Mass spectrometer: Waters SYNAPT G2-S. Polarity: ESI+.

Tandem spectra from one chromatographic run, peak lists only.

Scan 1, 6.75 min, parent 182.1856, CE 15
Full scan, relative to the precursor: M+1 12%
182.186(100.0)

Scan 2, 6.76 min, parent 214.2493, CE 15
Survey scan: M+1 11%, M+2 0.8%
190.781(12.6); 214.246(100.0)

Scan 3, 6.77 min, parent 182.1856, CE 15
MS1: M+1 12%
96.063(43.9); 100.105(30.4); 115.043(23.4); 123.086(18.1); 129.065(8.8); 145.141(39.8); 165.096(8.8); 182.184(100.0)

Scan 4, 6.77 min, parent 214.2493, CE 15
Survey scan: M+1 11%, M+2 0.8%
155.067(2.4); 158.096(5.4); 184.944(3.3); 189.852(3.9); 202.074(5.4); 214.249(100.0)

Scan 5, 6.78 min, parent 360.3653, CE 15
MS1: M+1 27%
91.048(21.8); 141.962(3.0); 161.082(2.2); 268.299(54.5); 269.309(6.9); 270.306(2.3); 335.244(2.6); 360.366(100.0)

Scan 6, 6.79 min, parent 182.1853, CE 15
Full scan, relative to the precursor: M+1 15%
71.053(17.9); 83.078(6.1); 137.101(20.8); 138.103(15.1); 182.185(100.0)

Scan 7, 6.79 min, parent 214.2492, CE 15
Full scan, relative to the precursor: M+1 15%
102.026(2.1); 127.052(5.4); 133.066(7.5); 145.069(2.7); 170.080(3.7); 196.182(8.9); 201.072(7.7); 214.250(100.0)

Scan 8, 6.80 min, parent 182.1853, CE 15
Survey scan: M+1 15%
83.079(16.5); 100.067(9.6); 100.105(5.8); 114.944(3.2); 115.149(4.8); 122.030(8.0); 125.065(4.8); 127.038(7.8); 137.103(14.3); 143.065(4.0); 148.097(18.1); 154.059(4.4); 182.186(100.0)

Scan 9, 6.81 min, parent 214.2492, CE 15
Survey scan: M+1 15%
77.032(4.8); 117.064(11.6); 155.067(5.3); 169.094(9.7); 169.877(14.5); 184.029(3.9); 201.107(8.9); 214.250(100.0)

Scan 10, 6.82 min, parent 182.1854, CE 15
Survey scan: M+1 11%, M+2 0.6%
70.057(24.6); 70.940(9.2); 83.078(19.2); 152.058(10.0); 182.186(100.0)

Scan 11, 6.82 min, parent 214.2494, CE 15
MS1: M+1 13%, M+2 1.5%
128.057(8.8); 150.422(4.2); 170.053(4.2); 211.349(5.8); 214.249(100.0)

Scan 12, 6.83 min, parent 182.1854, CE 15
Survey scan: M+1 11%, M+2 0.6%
125.051(40.0); 137.100(47.7); 165.096(100.0); 182.184(99.3)
